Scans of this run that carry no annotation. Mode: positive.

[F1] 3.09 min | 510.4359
88.1134 | 77
104.1082 | 98
184.0731 | 618
256.2949 | 115
283.1772 | 76
449.2455 | 89
450.2729 | 127
492.3496 | 160
493.4153 | 436
510.4337 | 999

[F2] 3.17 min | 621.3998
247.2025 | 49
256.2978 | 46
342.3736 | 63
343.3719 | 27
526.2053 | 44
538.2628 | 45
541.2994 | 90
549.8299 | 96
612.8914 | 672
621.4081 | 999

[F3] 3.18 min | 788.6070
309.2086 | 245
310.2115 | 243
383.2588 | 123
384.2410 | 120
443.2719 | 910
444.2758 | 999
603.5316 | 477
654.5123 | 205
728.5438 | 663
728.5782 | 99

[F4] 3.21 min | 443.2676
309.2093 | 911
323.2249 | 473
383.2474 | 268
443.2681 | 999

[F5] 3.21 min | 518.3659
159.0656 | 480
327.2908 | 122
381.3051 | 999
399.2810 | 135
441.3180 | 665
458.2537 | 312
483.3714 | 353
500.3500 | 151
501.3300 | 176
518.3671 | 882

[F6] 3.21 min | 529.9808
58.0734 | 8
84.0831 | 9
140.1435 | 97
404.3581 | 19
473.9148 | 176
529.9781 | 999

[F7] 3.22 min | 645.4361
301.0742 | 42
301.1405 | 999
367.2822 | 125
645.4299 | 276

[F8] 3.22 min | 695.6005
350.3058 | 44
351.3076 | 999
580.5389 | 217
695.5997 | 490

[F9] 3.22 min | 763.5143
309.2085 | 152
383.2492 | 89
401.2593 | 62
419.2295 | 99
578.5197 | 20
635.4868 | 127
653.5036 | 177
690.4648 | 32
727.5414 | 260
763.5134 | 999

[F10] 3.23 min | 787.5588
309.2080 | 196
383.2467 | 64
401.2599 | 68
443.2667 | 891
635.4940 | 81
653.5001 | 65
727.5389 | 365
787.5605 | 999

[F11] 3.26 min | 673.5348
282.3144 | 81
329.2427 | 948
367.2765 | 150
389.2615 | 54
399.2262 | 46
613.5013 | 57
673.5329 | 999

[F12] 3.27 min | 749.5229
191.1433 | 91
367.2899 | 72
465.2489 | 273
615.4611 | 128
629.4875 | 86
689.4979 | 999
696.3777 | 86
696.4189 | 128
698.4150 | 181
714.3893 | 77

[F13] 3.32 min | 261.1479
98.9761 | 999
99.9830 | 350
147.0996 | 212
152.1007 | 216
158.9955 | 276
159.0324 | 331
160.0407 | 443
163.1134 | 224
201.0595 | 497
261.1477 | 318

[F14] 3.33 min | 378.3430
89.0582 | 60
100.1127 | 757
150.0233 | 59
151.0933 | 176
256.9658 | 179
295.1934 | 55
297.0028 | 110
343.1804 | 89
343.2985 | 44
361.3294 | 999

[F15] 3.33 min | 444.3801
59.0629 | 306
102.1268 | 24
309.2195 | 47
310.1978 | 22
310.2121 | 95
324.2315 | 76
377.3425 | 21
386.2682 | 32
426.3238 | 40
444.3802 | 999

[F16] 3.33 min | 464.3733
74.0975 | 146
88.1109 | 42
223.0617 | 67
270.3210 | 25
341.0097 | 51
429.0843 | 57
447.0944 | 58
447.1170 | 26
447.3600 | 39
464.3801 | 999

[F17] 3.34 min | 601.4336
59.0668 | 74
323.1610 | 70
327.1862 | 105
463.2935 | 104
481.1963 | 148
481.2332 | 127
541.2244 | 202
541.3298 | 247
542.3258 | 101
601.4401 | 999

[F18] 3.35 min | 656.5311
270.3145 | 281
271.3188 | 167
378.2794 | 40
515.3085 | 52
574.3885 | 85
639.3097 | 63
639.3682 | 46
639.4786 | 46
639.5202 | 49
656.5247 | 999

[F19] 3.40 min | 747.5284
270.3207 | 62
356.3887 | 205
357.3896 | 45
413.2560 | 104
632.5704 | 44
685.2656 | 41
687.2936 | 87
730.4308 | 38
739.0312 | 77
747.5375 | 999

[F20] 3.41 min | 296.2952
149.0228 | 999
205.0847 | 139
279.1584 | 162
296.2923 | 158

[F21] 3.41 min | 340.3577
55.0558 | 17
137.1349 | 18
282.3155 | 410
322.3080 | 174
323.2571 | 26
323.2944 | 47
340.3548 | 999

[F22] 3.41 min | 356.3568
86.0973 | 45
88.1155 | 63
268.2562 | 64
296.3022 | 79
321.2827 | 82
321.3083 | 49
338.3437 | 270
338.3781 | 999
339.3119 | 120
339.3317 | 344

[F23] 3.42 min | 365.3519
88.1141 | 11
252.2051 | 13
306.2712 | 17
306.3174 | 26
308.3326 | 165
320.2918 | 22
333.2681 | 21
334.3133 | 109
348.1222 | 12
365.3488 | 999

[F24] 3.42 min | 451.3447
59.0634 | 999
60.0680 | 105
60.0753 | 77
88.1113 | 110
149.0230 | 97
168.0367 | 103
350.2420 | 463
391.3440 | 274
392.2809 | 353
433.4131 | 453

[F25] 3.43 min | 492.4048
101.1125 | 46
102.1285 | 999
307.1027 | 60
363.1763 | 114
432.2314 | 48
457.1671 | 41
475.3029 | 161
492.3990 | 506

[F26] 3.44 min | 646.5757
256.2992 | 999
270.3166 | 59
339.2907 | 64
377.2637 | 41
505.4413 | 40
646.5701 | 601

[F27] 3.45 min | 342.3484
59.0625 | 159
282.3122 | 41
284.2940 | 270
301.1408 | 999
324.3289 | 54
324.3656 | 92

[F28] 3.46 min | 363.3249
127.0705 | 18
139.0753 | 16
149.0217 | 39
209.1487 | 126
251.0477 | 22
251.1975 | 337
328.2943 | 30
345.3311 | 18
346.3036 | 28
363.3232 | 999

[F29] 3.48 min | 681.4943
397.2984 | 76
398.3048 | 44
496.2618 | 43
496.2796 | 79
552.3343 | 109
608.3926 | 233
664.4536 | 480
664.4904 | 86
672.9894 | 65
681.4935 | 999

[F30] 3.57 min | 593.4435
89.0610 | 29
133.0855 | 47
177.1112 | 35
221.1406 | 22
284.2970 | 21
296.3320 | 107
298.3091 | 20
341.3415 | 18
584.9271 | 210
593.4407 | 999

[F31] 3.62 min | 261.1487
98.9756 | 999
99.9785 | 507
107.0508 | 232
128.9583 | 204
135.0776 | 201
140.0051 | 266
141.0098 | 320
158.9971 | 283
160.0429 | 256
226.1486 | 203

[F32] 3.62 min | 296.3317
149.0231 | 728
205.0842 | 127
279.1583 | 138
296.3299 | 999

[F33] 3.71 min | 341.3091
81.0729 | 65
117.0154 | 66
152.0603 | 93
155.1189 | 90
247.0548 | 60
283.3122 | 64
296.3008 | 98
301.1385 | 118
324.2880 | 82
341.3103 | 999

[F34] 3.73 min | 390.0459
69.0720 | 52
111.0942 | 176
149.0254 | 153
259.1912 | 606
349.0616 | 313
349.2744 | 313
355.2674 | 552
372.3260 | 686
373.1747 | 485
373.3221 | 999

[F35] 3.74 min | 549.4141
160.9917 | 141
270.3161 | 556
271.3172 | 623
317.1039 | 477
341.3622 | 154
489.2379 | 325
489.2581 | 505
540.8942 | 324
540.9072 | 181
549.4101 | 999

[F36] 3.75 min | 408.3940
149.0231 | 999
167.0336 | 120
279.1621 | 80
391.2850 | 551
408.3941 | 80

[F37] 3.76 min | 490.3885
100.1137 | 336
149.0170 | 28
361.1973 | 87
391.2954 | 136
417.2188 | 78
455.3555 | 82
473.2831 | 179
473.3063 | 64
473.3373 | 50
490.3957 | 999

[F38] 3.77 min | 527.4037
71.0621 | 94
89.0646 | 74
133.0881 | 58
177.1187 | 50
265.1723 | 31
414.2862 | 51
432.3993 | 39
491.4420 | 98
518.8904 | 546
527.3999 | 999

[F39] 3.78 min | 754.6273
297.3261 | 29
298.3130 | 26
298.3447 | 405
401.2208 | 25
401.2421 | 45
413.2721 | 24
414.2705 | 32
457.2906 | 131
476.3376 | 37
754.6208 | 999

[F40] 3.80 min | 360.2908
77.0396 | 117
105.0327 | 233
145.0960 | 177
163.0770 | 999
171.1231 | 167
214.9522 | 167
301.1370 | 660
343.1554 | 360
343.2744 | 132
360.2866 | 990

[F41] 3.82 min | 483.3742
133.0862 | 77
221.1398 | 28
265.1656 | 26
340.2093 | 88
397.2314 | 32
415.2636 | 32
465.4800 | 27
466.3607 | 102
474.8671 | 503
483.3773 | 999

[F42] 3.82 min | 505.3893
133.0910 | 66
177.1124 | 77
309.1925 | 58
341.3406 | 30
370.7430 | 174
377.8099 | 48
422.2518 | 51
445.3769 | 52
496.8848 | 629
505.3940 | 999

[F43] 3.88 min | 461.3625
71.0625 | 121
89.0623 | 47
133.0846 | 54
177.1126 | 48
318.1975 | 104
401.2758 | 38
415.2561 | 32
452.8527 | 329
459.2812 | 49
461.3648 | 999

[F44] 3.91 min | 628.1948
223.0632 | 250
266.9994 | 193
281.0511 | 191
297.0842 | 99
341.0207 | 157
355.0717 | 894
371.1017 | 999
429.0913 | 135
445.1201 | 299
628.1954 | 861

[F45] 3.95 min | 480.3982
88.1133 | 539
89.1165 | 244
167.9934 | 136
339.2906 | 73
371.1031 | 26
445.3670 | 45
462.2499 | 89
463.3701 | 25
463.3984 | 108
480.3983 | 999

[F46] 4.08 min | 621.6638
284.3309 | 999
338.3419 | 376
621.6659 | 236

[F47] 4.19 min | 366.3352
88.1134 | 999
348.3261 | 135
366.3369 | 369

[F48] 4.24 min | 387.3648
85.0673 | 40
173.1259 | 43
259.2453 | 55
285.3361 | 41
327.0854 | 134
346.3087 | 41
352.3606 | 93
369.3501 | 60
370.3355 | 137
387.3600 | 999

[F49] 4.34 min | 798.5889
149.0229 | 153
167.0342 | 54
279.1596 | 67
391.2836 | 999

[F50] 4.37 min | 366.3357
88.1134 | 999
348.3243 | 99
366.3347 | 422

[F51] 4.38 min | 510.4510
88.1122 | 15
124.9978 | 23
184.0748 | 82
284.3429 | 37
450.3582 | 18
475.4545 | 134
492.3387 | 19
493.4737 | 25
508.8447 | 15
510.4500 | 999

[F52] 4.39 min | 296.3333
149.0237 | 999
205.0865 | 195
279.1606 | 209
296.3321 | 87

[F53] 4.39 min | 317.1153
59.0640 | 34
98.9774 | 26
196.9547 | 25
256.8738 | 28
256.9691 | 85
256.9926 | 21
300.2690 | 15
300.2886 | 46
300.2984 | 15
317.1143 | 999

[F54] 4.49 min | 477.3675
59.0622 | 208
86.0668 | 61
149.0256 | 27
270.3191 | 24
376.2806 | 42
436.3040 | 407
459.3250 | 62
459.4415 | 202
460.1754 | 31
477.3679 | 999

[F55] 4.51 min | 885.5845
385.2741 | 999
386.2781 | 962
850.5099 | 118
868.5228 | 392

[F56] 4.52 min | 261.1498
98.9760 | 999
133.0779 | 69
140.0001 | 249
141.0047 | 464
142.0945 | 143
158.9997 | 114
159.0353 | 114
201.0418 | 85
226.1740 | 136
244.1950 | 282

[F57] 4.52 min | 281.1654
123.0333 | 44
149.0235 | 602
150.0266 | 873
151.0283 | 999
206.0882 | 82
207.0916 | 225
281.1649 | 280

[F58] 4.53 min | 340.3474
254.2839 | 999
280.2996 | 111
284.2956 | 42
298.3109 | 519
323.3251 | 60

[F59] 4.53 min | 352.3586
74.0984 | 107
83.0792 | 8
100.0765 | 19
268.1247 | 6
270.2845 | 9
279.0971 | 11
310.1958 | 9
334.3592 | 12
335.3096 | 12
352.3568 | 999

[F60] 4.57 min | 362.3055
249.0686 | 189
250.0703 | 199
292.2623 | 525
305.1364 | 78
306.1339 | 246
309.2411 | 80
327.2571 | 65
327.2899 | 65
345.1794 | 86
362.3036 | 999

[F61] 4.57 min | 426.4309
151.1468 | 50
282.3112 | 57
296.3313 | 940
298.3150 | 85
391.3562 | 101
391.3904 | 75
408.4248 | 76
409.3693 | 65
409.3976 | 291
426.4282 | 999

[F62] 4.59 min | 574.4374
102.1288 | 364
149.0214 | 20
205.0881 | 17
279.1593 | 48
361.1942 | 44
417.2571 | 40
473.3203 | 103
574.4393 | 999

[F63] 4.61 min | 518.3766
249.0680 | 51
305.1304 | 123
361.1924 | 563
417.2558 | 495
473.3181 | 903
518.3770 | 999

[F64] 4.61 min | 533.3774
249.0667 | 42
305.1301 | 131
361.1924 | 544
417.2549 | 442
473.3179 | 999
474.3234 | 57
533.3792 | 323

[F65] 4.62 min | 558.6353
86.0730 | 999
86.0993 | 163
88.1116 | 49
135.1143 | 41
346.2376 | 391
389.3226 | 104
523.4457 | 160
540.4625 | 408

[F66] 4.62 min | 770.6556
297.3377 | 47
298.3094 | 36
298.3464 | 409
361.1906 | 46
417.2540 | 94
473.3168 | 224
474.3214 | 112
475.3231 | 98
492.3382 | 29
770.6522 | 999

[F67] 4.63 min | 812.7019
254.2834 | 58
338.3776 | 68
339.3802 | 47
340.3219 | 266
340.3929 | 999
474.3159 | 55
475.3210 | 82
627.5350 | 54
812.6974 | 622

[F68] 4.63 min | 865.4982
361.2586 | 21
383.2552 | 14
393.2907 | 11
407.2448 | 13
463.2341 | 25
481.2270 | 110
495.2864 | 30
495.3094 | 57
505.2362 | 126
865.4902 | 999

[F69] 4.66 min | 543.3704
59.0690 | 17
71.0628 | 148
153.0546 | 22
225.0023 | 41
480.9899 | 10
483.2693 | 20
508.3135 | 31
508.3408 | 61
508.4439 | 31
543.3709 | 999

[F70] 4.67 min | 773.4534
301.1430 | 74
495.3006 | 999
773.4505 | 422

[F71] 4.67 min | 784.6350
361.1927 | 178
417.2537 | 317
473.3182 | 999
784.6367 | 641

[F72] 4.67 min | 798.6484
149.0226 | 143
184.0730 | 121
279.1617 | 97
326.3474 | 86
326.3774 | 249
391.2834 | 999
417.2559 | 89
473.3119 | 263
780.5614 | 231
798.6373 | 119

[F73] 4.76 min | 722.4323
101.1085 | 12
102.1294 | 119
509.1776 | 9
565.2453 | 7
607.5502 | 24
621.3126 | 106
705.4911 | 19
722.4319 | 999

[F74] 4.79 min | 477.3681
59.0628 | 250
347.1850 | 16
348.1812 | 37
390.2845 | 158
404.2425 | 47
436.3850 | 11
459.4032 | 10
459.4502 | 10
460.3043 | 103
477.3687 | 999

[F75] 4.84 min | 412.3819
59.0626 | 308
264.2620 | 46
268.2938 | 55
284.2938 | 209
324.3221 | 434
324.3649 | 71
354.3714 | 848
394.3619 | 134
395.3859 | 467
412.3783 | 999

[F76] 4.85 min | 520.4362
88.1125 | 427
102.1396 | 427
184.0780 | 529
254.2904 | 674
444.3851 | 999
444.4045 | 823
462.3828 | 979
462.4240 | 420
503.3138 | 438
503.3370 | 511

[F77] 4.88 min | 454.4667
301.1396 | 43
413.2651 | 999
437.4337 | 175
454.4720 | 103

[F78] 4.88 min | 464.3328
59.0636 | 241
74.0981 | 999
88.1128 | 129
149.0216 | 133
341.0211 | 230
419.3203 | 143
446.3974 | 362
447.1121 | 197
447.3951 | 226
447.4118 | 543

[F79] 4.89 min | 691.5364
184.0720 | 142
301.1407 | 325
413.2670 | 999
691.5408 | 455

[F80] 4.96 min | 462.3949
147.0602 | 35
254.2825 | 307
277.1264 | 40
296.2944 | 49
306.3217 | 34
341.0111 | 44
429.0851 | 33
444.3847 | 526
445.1196 | 98
462.3929 | 999

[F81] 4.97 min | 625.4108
59.0654 | 18
105.0698 | 128
139.1220 | 86
207.0337 | 9
296.3257 | 16
302.2715 | 16
425.2491 | 13
519.3484 | 21
607.3939 | 15
625.4154 | 999

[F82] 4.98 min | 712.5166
88.1148 | 77
322.3602 | 44
625.4069 | 8
630.4366 | 30
677.4901 | 16
712.5129 | 999

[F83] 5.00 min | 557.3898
59.0635 | 39
71.0619 | 128
279.1043 | 64
283.2657 | 356
284.2572 | 130
413.2555 | 104
555.7261 | 181
557.3958 | 999

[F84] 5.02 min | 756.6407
184.0784 | 51
270.3164 | 735
366.3633 | 55
366.4095 | 418
571.4002 | 45
571.4703 | 79
615.4841 | 51
615.5118 | 53
696.2800 | 50
756.6372 | 999

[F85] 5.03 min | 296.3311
149.0234 | 999
205.0860 | 165
279.1598 | 185
296.3316 | 243

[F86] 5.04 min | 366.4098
88.1135 | 999
284.3325 | 81
366.4083 | 443

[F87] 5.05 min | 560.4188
88.1129 | 102
170.1248 | 10
542.4533 | 52
543.3817 | 139
560.4175 | 999

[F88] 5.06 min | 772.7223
270.3140 | 79
382.4423 | 999
772.7164 | 207

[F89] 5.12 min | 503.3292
251.0446 | 130
307.1124 | 231
335.1439 | 73
363.1693 | 173
391.2003 | 385
447.2608 | 472
447.2971 | 34
486.3084 | 23
486.3660 | 23
503.3333 | 999

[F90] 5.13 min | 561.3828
59.0636 | 75
88.1146 | 23
503.4324 | 37
544.3834 | 58
561.3766 | 999

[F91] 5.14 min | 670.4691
119.0823 | 100
385.2999 | 390
481.3689 | 80
501.3543 | 513
519.3740 | 599
610.4129 | 181
653.3927 | 47
653.4316 | 702
653.4656 | 70
670.4625 | 999

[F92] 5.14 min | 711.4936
59.0650 | 48
301.1410 | 12
321.3206 | 37
321.3414 | 25
371.3779 | 27
433.3815 | 29
711.4997 | 999

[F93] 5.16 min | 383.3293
301.1428 | 348
365.3136 | 39
366.3645 | 35
383.3302 | 999

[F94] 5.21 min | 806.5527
184.0723 | 85
262.2536 | 74
414.2771 | 24
528.5024 | 33
546.5219 | 85
564.5356 | 23
603.5176 | 33
708.5725 | 327
726.5837 | 126
806.5588 | 999

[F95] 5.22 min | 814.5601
339.2897 | 999
361.2727 | 693
629.5443 | 52
779.5222 | 164
797.5401 | 382
814.5526 | 644

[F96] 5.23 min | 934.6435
471.2372 | 61
527.3016 | 91
581.2380 | 44
637.3006 | 75
675.3514 | 47
693.3613 | 115
731.4136 | 76
749.4178 | 181
805.4855 | 57
934.6418 | 999

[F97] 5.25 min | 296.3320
149.0229 | 999
205.0851 | 136
279.1587 | 150
296.3307 | 298

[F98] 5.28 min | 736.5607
184.0726 | 142
678.5071 | 999
736.5603 | 290

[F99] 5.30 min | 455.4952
59.0629 | 48
88.1117 | 213
284.2975 | 70
368.3871 | 999
413.2643 | 77
414.2704 | 928
438.4547 | 54
455.4974 | 460

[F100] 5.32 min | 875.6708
184.0713 | 135
312.3604 | 38
598.5268 | 29
599.4950 | 41
689.6481 | 49
690.6429 | 346
701.5592 | 618
816.4614 | 28
875.6678 | 999

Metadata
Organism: Mus musculus
Sample: treatment: control diet; time: 24 weeks of age; strain: C57BL/6; material: dorsal root ganglia
Dataset: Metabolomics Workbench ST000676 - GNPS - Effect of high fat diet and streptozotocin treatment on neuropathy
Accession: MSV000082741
